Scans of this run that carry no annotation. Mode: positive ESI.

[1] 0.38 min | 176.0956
m/z (Th)	83.0513	84.0441	106.0510	113.0752	129.1026	130.0510	130.0871	133.0964	139.0420	147.0570	148.0500	151.0392	159.0767	160.0730	165.0476	167.0248	171.0771	176.0952
Int.	37	305	57	144	124	480	582	59	47	36	37	47	555	67	53	38	36	999

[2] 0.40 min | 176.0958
m/z (Th)	84.0433	106.0556	113.0681	115.0865	117.0602	129.1033	130.0506	130.0872	142.0504	147.0386	157.0937	158.0964	159.0167	159.0767	160.0739	166.9852	172.0269	176.0941
Int.	178	34	48	57	37	141	194	311	34	33	37	44	33	534	99	34	36	999

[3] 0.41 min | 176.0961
m/z (Th)	84.0053	84.0449	84.9595	114.0542	118.0896	129.1024	130.0250	130.0517	130.0858	130.9968	132.0032	157.0655	157.1049	158.0254	159.0787	160.0766	165.0325	176.0947
Int.	40	279	60	54	112	91	68	287	236	44	31	37	38	47	338	101	36	999

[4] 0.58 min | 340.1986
m/z (Th)	86.0946	132.1022	133.1058	134.1062	156.0768	165.0563	170.9990	175.1065	177.1691	184.0330	186.0993	202.0997	244.1295	258.1090	274.0904	293.0553	331.2226	338.2177
Int.	309	999	107	34	61	56	34	41	42	36	35	37	36	44	45	35	39	47

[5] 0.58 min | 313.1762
m/z (Th)	86.0944	119.0494	123.0469	132.1031	136.0757	137.0790	138.0530	147.0456	149.1337	151.1489	165.0567	174.0925	182.0829	183.0854	242.1126	247.2369	265.2545	311.2967
Int.	184	69	138	345	377	73	68	78	76	59	411	52	999	197	53	73	138	86

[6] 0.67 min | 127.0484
m/z (Th)	84.9588	112.1104	124.0337	127.0488
Int.	251	59	91	999

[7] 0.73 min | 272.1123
m/z (Th)	95.0876	116.0684	145.0677	155.0853	157.1198	165.0301	170.0517	173.0919	178.0376	198.1243	229.2259	235.2137	240.1170	240.1530	241.0145	255.1440	256.0463	272.1104
Int.	99	96	88	72	67	88	70	107	94	83	86	70	75	72	78	110	70	999

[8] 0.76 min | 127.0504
m/z (Th)	84.9585	102.9700	108.0427	110.0226	112.9766	127.0487
Int.	140	57	50	52	22	999

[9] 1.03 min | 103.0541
m/z (Th)	102.0528	102.0818	102.1318	103.0544	103.1396
Int.	150	58	128	999	66

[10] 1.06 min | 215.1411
m/z (Th)	117.0775	118.0842	123.1212	134.9984	140.0318	140.9280	154.1207	158.0760	170.0761	173.9887	175.1262	184.0173	184.9975	198.0773	198.1126	200.1302	204.0104	215.1437
Int.	140	227	154	121	121	150	343	130	212	145	145	145	125	116	367	280	164	999

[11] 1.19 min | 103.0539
m/z (Th)	77.0361	103.0546
Int.	60	999

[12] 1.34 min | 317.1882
m/z (Th)	159.0877	173.0890	175.1109	184.0964	195.0724	201.0928	201.1291	217.1211	226.1302	239.0881	239.1111	244.0760	247.1244	298.1468	300.2053	301.1520	307.3040	315.1850
Int.	296	248	331	351	248	303	469	999	227	241	282	227	255	365	400	262	303	585

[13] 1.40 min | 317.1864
m/z (Th)	100.0270	130.0490	130.0903	147.0779	173.0932	173.1291	184.0918	199.1437	200.1037	201.0936	217.1166	229.1243	255.1420	276.0701	292.0483	305.1494	310.1546	315.1762
Int.	375	423	490	471	384	413	423	461	970	932	605	779	375	509	404	404	567	999

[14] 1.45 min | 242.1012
m/z (Th)	84.0789	86.0992	102.0340	120.0798	127.0506	135.9684	142.9519	144.0632	176.1136	192.0044	192.0230	197.1333	199.1549	200.9811	204.1448	216.0736	230.9968	242.0997
Int.	49	52	42	47	153	47	41	44	42	52	54	68	54	69	110	42	46	999

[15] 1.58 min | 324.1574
m/z (Th)	119.0747	120.0808	130.0509	136.0668	159.0938	176.1069	177.0894	186.0907	193.1423	207.0774	207.1132	221.1327	222.1290	249.1218	250.1269	306.1425	314.3726	324.1612
Int.	255	999	119	139	176	366	775	116	128	125	148	122	219	451	284	167	145	519

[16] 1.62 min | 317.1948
m/z (Th)	86.0957	87.0548	143.0844	143.1162	171.1148	173.1317	184.0679	186.0868	187.0896	199.1108	199.1453	200.1443	203.1087	215.1404	217.1198	298.1372	299.1592	317.1988
Int.	153	156	96	211	142	234	106	94	223	215	133	120	124	207	140	133	109	999

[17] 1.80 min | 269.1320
m/z (Th)	84.0426	100.0755	110.0704	114.0873	118.0334	130.0493	136.0778	158.0909	159.0606	185.1168	188.1738	193.1010	212.0924	225.0752	227.0865	242.1666	257.2032	269.1310
Int.	166	92	185	137	999	387	95	97	111	105	126	100	145	175	263	102	169	919

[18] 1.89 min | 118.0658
m/z (Th)	117.0588	118.0664	118.0857
Int.	136	999	170

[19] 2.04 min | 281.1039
m/z (Th)	86.0959	116.0744	120.0795	129.1030	130.0876	136.0613	147.1134	160.0790	162.0379	185.1276	185.1667	198.0863	204.0747	215.1358	235.1433	247.0975	272.1726	281.1048
Int.	618	132	241	264	227	668	126	471	118	168	281	140	152	146	118	129	129	999

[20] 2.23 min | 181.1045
m/z (Th)	86.0955	109.0343	112.0865	115.0545	124.0759	129.1023	130.0649	132.0809	143.0726	144.0814	159.0933	159.9693	164.0229	168.0600	170.0624	173.0906	175.1217	181.1050
Int.	251	230	235	427	481	385	460	844	390	470	422	203	267	502	999	582	572	711

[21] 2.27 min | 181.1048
m/z (Th)	112.0856	117.0606	120.0798	130.0697	130.0971	131.0744	131.9766	132.0816	132.1062	142.0609	143.0723	144.0800	159.0939	159.9731	170.0641	173.0926	175.1212	181.1044
Int.	207	152	244	329	196	244	178	688	148	185	470	326	351	326	562	999	496	733

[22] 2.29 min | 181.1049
m/z (Th)	84.0826	86.0943	100.0796	112.0845	117.0553	129.1056	130.0665	131.0760	132.0829	133.0845	143.0749	144.0797	159.0960	159.9676	160.0753	170.0607	173.0919	175.1202
Int.	354	197	260	220	346	287	354	263	999	216	220	531	511	275	197	834	275	708

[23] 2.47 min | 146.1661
m/z (Th)	75.0926	79.0180	84.0791	85.0303	88.0252	97.0264	97.9930	99.0443	105.0660	112.1114	121.9649	129.0653	129.1006	129.1214	129.1410	130.0246	130.0848	146.1661
Int.	80	63	54	56	74	65	82	54	67	128	56	61	56	72	65	43	169	999

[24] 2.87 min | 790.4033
m/z (Th)	128.0707	156.0667	187.1439	201.1227	213.1254	215.1420	231.1353	232.1388	281.1155	299.1231	310.2099	317.1321	362.2137	397.2455	787.4184	788.3723	788.4130	790.4005
Int.	58	132	45	49	212	60	999	101	67	150	77	68	42	80	54	52	57	447

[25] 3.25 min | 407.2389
m/z (Th)	86.0942	110.0711	120.0798	121.0823	128.1058	129.1051	143.0826	191.0863	202.0835	261.1613	277.1191	287.1965	298.2036	298.7031	325.1536	405.2166	405.2703	407.2354
Int.	277	265	999	229	294	197	195	204	457	209	243	294	783	258	635	204	250	343

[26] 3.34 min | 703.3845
m/z (Th)	120.0764	145.0580	180.1037	182.0844	197.1300	213.1254	283.1384	298.1515	303.1753	304.1740	377.1553	385.1493	390.2123	410.1755	699.8740	700.3342	701.3891	703.3882
Int.	131	118	324	115	97	165	109	97	600	161	115	159	112	206	114	174	999	756

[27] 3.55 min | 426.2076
m/z (Th)	86.0959	120.0809	126.0927	173.1301	180.1036	181.1062	197.1356	270.2000	305.1875	306.1904	353.2480	371.2612	389.2713	390.2717	424.1856	426.2064
Int.	60	110	43	57	999	70	36	31	387	74	95	128	124	34	73	52

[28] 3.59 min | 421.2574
m/z (Th)	120.0812	147.1159	169.1033	175.1182	180.1035	185.1347	285.1904	287.1983	303.1736	353.2451	367.2312	371.2600	385.2343	387.2545	403.2512	405.2681	418.2380	419.2444
Int.	509	266	403	317	634	291	250	288	483	275	346	365	259	384	429	298	310	999

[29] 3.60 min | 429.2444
m/z (Th)	86.0956	120.0821	121.0827	136.0782	143.0851	147.1158	173.1304	180.1041	181.1044	201.1246	233.1633	235.1050	260.1992	380.1598	394.7057	427.1877	427.2274	429.2483
Int.	883	838	175	542	168	263	999	893	424	630	149	149	166	147	282	213	144	656

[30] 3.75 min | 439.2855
m/z (Th)	116.0729	120.0812	209.1338	211.1438	229.1570	251.1825	253.1956	269.1923	326.2081	327.2087	351.2334	369.2443	385.2367	387.2529	403.2506	405.2621	421.2590	437.2501
Int.	260	271	255	555	722	332	260	300	999	263	366	335	276	624	412	422	274	255

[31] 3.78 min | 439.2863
m/z (Th)	86.0969	116.0732	156.0869	183.1518	194.0833	211.1463	229.1557	253.1942	269.1909	271.2115	326.2094	341.1543	369.2430	387.2533	403.2459	405.2651	421.2792	437.2554
Int.	929	495	359	798	812	999	472	560	751	481	915	383	486	658	434	458	387	635

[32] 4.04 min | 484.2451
m/z (Th)	110.0716	156.0787	159.1183	187.1480	203.0471	227.1404	269.1292	272.2156	286.1318	300.1500	359.1627	360.1628	413.8969	443.2001	450.2662	451.2717	481.2940	484.2473
Int.	56	67	74	58	55	63	64	53	77	62	999	174	56	54	235	107	67	611

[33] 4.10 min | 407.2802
m/z (Th)	133.1033	135.1186	175.1114	197.1362	209.1354	333.2203	335.2328	341.2503	351.2357	353.2484	369.2423	371.2612	372.2666	387.2557	389.2698	390.2758	405.2622	407.2745
Int.	174	218	214	222	189	203	193	216	544	796	663	873	171	720	999	218	834	546

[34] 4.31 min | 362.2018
m/z (Th)	93.0683	95.0876	119.0869	163.1203	181.1687	219.1746	231.1405	253.1952	268.2008	297.2165	316.1879	327.2295	342.2498	343.2152	345.2404	346.2052	350.6846	362.2030
Int.	390	164	459	186	164	263	168	304	313	177	182	245	340	186	309	200	168	999

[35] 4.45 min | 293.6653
m/z (Th)	95.0878	151.1123	162.0835	175.0267	199.1048	214.1122	223.1194	225.1625	232.1252	241.1272	244.1335	250.1311	253.1365	262.1467	271.1511	273.1234	277.2137	282.1568
Int.	330	237	237	229	330	338	838	233	999	725	319	218	285	563	330	222	203	278

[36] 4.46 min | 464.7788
m/z (Th)	213.1645	253.1949	353.2478	389.2631	417.2514	426.2575	427.2181	435.2545	435.7600	438.2396	438.7487	444.2614	444.2911	445.2273	445.3042	447.2469	462.2665	463.2692
Int.	213	194	362	251	242	462	424	441	364	999	419	290	292	472	254	213	199	702

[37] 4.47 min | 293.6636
m/z (Th)	158.1024	192.1162	200.1079	214.1238	217.0769	217.1142	219.1400	223.1197	231.1409	232.1227	241.1307	244.1316	249.1251	250.1342	253.1403	253.1944	271.1472	282.1567
Int.	182	210	222	191	194	376	194	999	200	435	583	188	179	173	311	188	222	222

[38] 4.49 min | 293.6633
m/z (Th)	99.0820	131.9763	141.0661	145.1043	161.1375	174.0843	189.1106	195.0940	196.1159	214.0918	223.1203	232.1275	247.1797	249.1703	253.1440	253.2003	277.2185	286.6962
Int.	334	180	188	184	209	184	184	238	184	163	999	426	230	234	531	180	456	180

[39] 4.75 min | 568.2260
m/z (Th)	355.2658	373.2737	391.2895	393.2156	411.2208	412.2279	429.2299	430.2289	447.2448	448.2461	465.2513	509.1937	527.1981	528.2016	545.2081	546.2109	547.2166	565.3940
Int.	79	109	72	219	592	78	410	75	451	84	126	84	551	212	999	175	130	68

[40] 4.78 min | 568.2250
m/z (Th)	373.2815	393.2130	394.2160	411.2235	412.2240	429.2314	430.2368	447.2398	465.2506	491.1838	509.1969	510.1917	527.2009	528.2039	529.2005	545.2086	546.2117	547.2026
Int.	66	181	42	462	121	343	107	166	97	63	108	53	533	178	53	999	255	111

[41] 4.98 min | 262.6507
m/z (Th)	142.0486	145.1002	159.1143	161.1298	162.0248	164.0808	169.0769	183.0710	215.1192	218.0219	224.1268	225.1702	226.8863	232.1217	233.1331	242.1315	247.0899	253.8620
Int.	148	152	160	182	160	133	160	129	243	148	991	156	148	205	999	167	140	160

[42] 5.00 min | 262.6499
m/z (Th)	95.0836	123.1189	170.0830	173.0738	178.0793	183.1242	197.1063	205.1108	213.1681	215.1221	219.8265	224.1296	233.1318	242.1341	250.1332	251.1392	259.1460	261.1326
Int.	310	184	368	184	279	184	273	263	279	410	231	258	999	599	273	289	210	442

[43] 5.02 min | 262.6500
m/z (Th)	81.0690	107.0845	157.0244	177.0866	203.1091	206.1154	212.7807	215.1232	223.1196	223.9790	224.1283	232.1237	233.1310	242.1383	245.1397	250.1304	259.1453	261.1295
Int.	464	951	320	320	296	999	400	807	576	416	735	496	543	623	431	567	312	799

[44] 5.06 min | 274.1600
m/z (Th)	95.0857	141.0800	143.0882	145.0299	204.0979	211.1032	214.1074	222.1108	223.1212	232.1204	241.1388	243.1266	250.1340	257.1570	259.1421	261.1389	262.1467	271.1504
Int.	106	96	121	96	98	96	214	143	340	191	304	103	999	335	458	219	166	304

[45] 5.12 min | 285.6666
m/z (Th)	109.1029	145.1014	149.1325	178.0957	191.1053	197.1125	206.1186	215.1231	224.1290	233.1324	242.1371	245.1423	251.1432	260.1507	263.1510	269.1181	272.1587	274.1596
Int.	98	128	110	115	149	125	223	400	999	450	624	157	786	849	277	167	520	363

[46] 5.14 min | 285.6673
m/z (Th)	164.0853	206.1170	215.1190	221.1325	224.1255	233.1338	234.1274	242.0487	242.1354	251.1463	251.8504	252.1440	254.1471	260.1476	263.1489	272.1554	272.2934	274.1467
Int.	84	124	239	75	291	584	91	112	814	582	84	153	101	999	174	478	75	162

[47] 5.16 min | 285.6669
m/z (Th)	131.0874	145.1041	159.1154	164.0781	196.0944	206.1141	209.1205	215.1234	223.1203	224.1261	233.1317	242.1417	245.1435	251.1426	260.1495	263.1550	272.1566	283.1656
Int.	296	186	289	225	212	399	241	881	168	999	648	593	194	393	574	364	488	165

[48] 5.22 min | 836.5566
m/z (Th)	353.2498	355.2637	356.2677	371.2590	373.2751	374.2794	389.2714	407.2799	425.2901	426.3250	429.2619	431.2794	432.2807	447.2430	465.2578	632.4157	632.9157	836.5559
Int.	269	698	165	257	667	205	166	171	203	316	207	999	285	291	324	352	321	407

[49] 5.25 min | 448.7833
m/z (Th)	159.1200	161.1332	335.2341	337.2529	353.2507	355.2645	371.2644	373.2723	409.2502	410.2576	413.3015	418.2619	419.2649	427.2253	427.2698	429.2360	445.2253	447.2451
Int.	508	320	311	444	819	677	346	450	738	441	320	476	453	325	360	424	529	999

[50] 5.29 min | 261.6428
m/z (Th)	97.0291	141.0592	145.0990	152.0717	154.0844	155.0710	173.1354	179.1523	182.0978	199.0837	204.1134	214.1134	215.1232	223.1169	232.1237	241.1301	242.1329	250.1389
Int.	78	127	124	80	88	72	101	109	85	83	88	135	80	303	339	999	78	489

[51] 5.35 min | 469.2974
m/z (Th)	355.2619	356.2714	373.2745	391.2910	419.2669	429.2343	431.2751	437.2785	437.7753	438.2874	446.2814	446.7841	447.2425	447.7868	448.2476	448.7874	457.7905	465.2545
Int.	197	81	114	68	96	211	153	321	182	61	999	535	819	69	198	87	131	144

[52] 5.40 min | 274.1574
m/z (Th)	128.0632	150.0743	161.0622	196.1297	202.1046	206.0036	215.1214	224.1288	233.1321	234.2899	235.1196	243.1350	255.1619	257.1683	262.1450	263.1485	272.1578	274.1599
Int.	212	235	206	306	200	217	276	999	359	200	335	188	194	194	188	306	899	588

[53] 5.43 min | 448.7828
m/z (Th)	136.0597	159.1156	355.2636	410.2539	410.7643	411.2249	411.2878	419.2682	428.2676	429.2292	429.2961	430.2369	437.2730	437.7815	438.2794	446.2783	446.7809	447.2470
Int.	138	119	115	130	83	70	112	144	191	185	77	89	319	259	86	999	253	465

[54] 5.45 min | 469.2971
m/z (Th)	159.1168	355.2645	356.2677	373.2751	411.2195	429.2327	430.2386	431.2776	437.2773	437.7798	446.2806	446.7837	447.2419	447.2812	448.2450	448.7854	457.7902	465.2511
Int.	92	153	75	73	79	248	68	94	402	154	999	493	587	117	153	119	146	120

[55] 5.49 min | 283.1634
m/z (Th)	119.0976	143.0827	160.0708	203.0614	205.8933	206.1165	215.1208	224.1277	233.1284	242.1362	245.1427	251.1440	260.1521	263.1532	272.1561	274.1520	274.7993	283.1622
Int.	77	79	75	138	89	186	479	999	507	161	95	266	225	152	248	123	91	168

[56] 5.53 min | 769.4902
m/z (Th)	95.0850	137.1336	209.1555	261.2256	279.2331	280.2359	281.2408	353.2463	354.2485	355.2654	356.2676	371.2581	372.2687	373.2734	374.2782	389.2662	391.2855	407.2872
Int.	37	36	34	33	999	171	33	93	32	152	37	93	35	91	39	37	47	38

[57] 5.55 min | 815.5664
m/z (Th)	335.2368	343.2667	344.1919	353.2504	354.2493	355.2625	356.2677	371.2596	372.2614	373.2748	374.2768	389.2690	390.2750	391.2837	405.2639	407.2824	409.2948	815.5617
Int.	150	142	159	814	167	902	179	725	338	999	226	724	233	293	257	439	397	113

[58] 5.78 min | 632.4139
m/z (Th)	355.2648	356.2694	373.2751	374.2757	393.2117	411.2200	428.2770	429.2329	430.2383	447.2417	448.2479	465.2509	466.2564	483.2617	623.4072	623.9103	624.4175	632.4134
Int.	999	221	228	75	90	157	80	157	56	282	81	525	172	85	196	149	57	491

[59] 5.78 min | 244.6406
m/z (Th)	107.0834	128.0646	135.1198	144.0941	145.1029	159.0338	169.0730	177.0883	196.1036	197.1024	205.1050	215.1206	224.1248	225.1317	233.1320	234.1278	235.1232	242.1366
Int.	46	66	53	54	75	44	65	75	46	65	43	213	391	58	809	41	44	999

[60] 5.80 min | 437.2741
m/z (Th)	247.1727	301.2236	355.2635	356.2703	373.2721	391.2383	400.2397	400.7398	407.1695	409.1837	410.1886	419.2809	422.2855	427.1950	428.2789	429.2328	435.2971	437.2740
Int.	77	78	999	87	80	109	83	89	151	136	131	80	80	379	134	176	80	167

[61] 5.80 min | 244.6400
m/z (Th)	81.0693	93.0710	107.0860	144.0616	170.0767	175.0305	182.0836	185.1331	197.1025	199.0663	206.1148	214.7896	215.1222	224.1266	233.1315	235.1354	242.0791	242.1370
Int.	39	61	40	39	33	36	37	36	64	34	32	32	127	374	876	57	30	999

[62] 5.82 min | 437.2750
m/z (Th)	355.2656	356.2344	356.2702	373.2862	391.2288	391.7327	400.2328	400.7428	401.2393	407.1670	409.1832	410.1900	410.2506	419.2140	427.1973	428.2699	435.2755	437.2757
Int.	999	91	216	183	121	132	109	89	138	103	134	190	94	92	241	223	163	216

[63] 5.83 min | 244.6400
m/z (Th)	95.0926	157.0742	169.0726	170.0782	178.1022	189.0641	190.0950	191.1117	196.0979	198.1451	205.1093	210.1136	215.0691	215.1306	224.1246	233.1318	235.1368	242.1376
Int.	54	59	75	185	74	56	75	71	62	58	56	68	54	86	668	831	56	999

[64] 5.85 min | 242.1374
m/z (Th)	109.1035	129.0702	170.0820	173.0856	177.0809	182.0792	189.0420	191.1032	196.0958	197.1052	205.0529	215.1205	224.0982	224.1258	225.0844	230.8834	233.1342	242.1383
Int.	76	43	130	49	54	45	47	45	47	45	49	200	66	999	55	46	399	879

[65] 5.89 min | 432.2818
m/z (Th)	119.0859	161.1358	171.1200	173.1351	199.1485	213.1598	239.1824	241.1943	255.2120	337.2490	355.2655	395.2933	396.2958	413.3069	414.3092	415.3233	430.3030	432.2832
Int.	64	59	50	57	76	89	62	53	120	58	98	56	64	999	375	124	51	745

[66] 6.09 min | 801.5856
m/z (Th)	193.1238	353.2491	355.2654	356.2693	357.2794	371.2585	373.2763	374.2775	375.2909	389.2702	391.2828	392.2878	409.2968	410.2959	411.2511	413.2686	414.2705	415.2887
Int.	64	101	999	276	165	98	684	180	111	258	642	189	695	159	64	150	81	146

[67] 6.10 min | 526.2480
m/z (Th)	95.0830	123.0824	149.1322	169.0868	197.0828	198.0838	205.0856	231.1024	237.1152	251.1278	263.1389	276.1295	330.1777	342.1793	373.2358	401.2392	508.2414	526.2458
Int.	51	35	37	41	999	72	54	37	114	39	40	67	47	35	41	55	64	268

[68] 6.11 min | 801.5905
m/z (Th)	159.1190	173.1330	337.2533	343.2664	353.2489	355.2650	356.2706	357.2826	373.2740	374.2810	375.2809	389.2677	390.2708	391.2467	391.2865	392.2898	409.2961	410.2947
Int.	108	111	154	134	173	999	244	384	939	208	225	357	133	170	683	147	858	153

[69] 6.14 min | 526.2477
m/z (Th)	126.0212	151.1105	169.0972	197.0823	198.0815	203.0735	211.0985	231.1006	237.1138	251.1303	263.1314	320.2489	337.2584	383.2227	469.3521	505.3725	523.3298	526.2495
Int.	97	52	48	999	52	57	62	54	128	62	90	44	54	48	117	55	62	319

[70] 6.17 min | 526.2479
m/z (Th)	123.1153	157.1054	197.0813	198.0860	199.1492	203.1106	237.1110	263.1277	276.1279	338.2556	373.2364	401.2351	469.3492	470.3599	487.3667	505.3709	523.3860	526.2429
Int.	74	66	999	97	69	66	79	68	105	102	88	119	311	75	223	72	118	245

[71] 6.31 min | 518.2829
m/z (Th)	131.0724	199.1470	262.2580	353.2444	371.2576	373.2762	389.2648	391.2846	413.2398	414.2484	431.2458	449.2650	467.2675	495.2652	496.2651	501.3158	515.3284	516.2938
Int.	263	205	218	326	466	501	238	235	416	205	699	358	353	999	263	188	258	213

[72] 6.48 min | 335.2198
m/z (Th)	81.0698	82.0704	93.0211	105.0700	157.1049	202.0688	235.1325	243.2141	254.1291	273.1628	281.1396	287.1474	288.1547	293.1620	321.1732	329.1352	333.2028	335.2157
Int.	108	97	156	93	134	141	111	119	152	115	115	115	134	104	130	104	546	999

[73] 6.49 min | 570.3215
m/z (Th)	162.1132	163.1176	173.1320	299.1443	369.1269	487.2912	511.2625	533.3309	549.3226	570.3210
Int.	999	59	31	53	44	33	87	42	33	388

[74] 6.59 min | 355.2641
m/z (Th)	84.0806	109.1033	121.1009	130.0854	133.0988	142.8424	145.1007	147.1190	161.1330	173.1382	195.1374	197.1359	199.1533	221.1039	294.2515	337.2619	353.2478	355.2637
Int.	77	85	95	75	71	65	94	115	77	68	88	65	69	75	65	88	69	999

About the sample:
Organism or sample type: Mus musculus
Instrument: maXis
Preparation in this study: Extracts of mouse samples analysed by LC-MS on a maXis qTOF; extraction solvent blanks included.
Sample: model: MUP-uPA
Project: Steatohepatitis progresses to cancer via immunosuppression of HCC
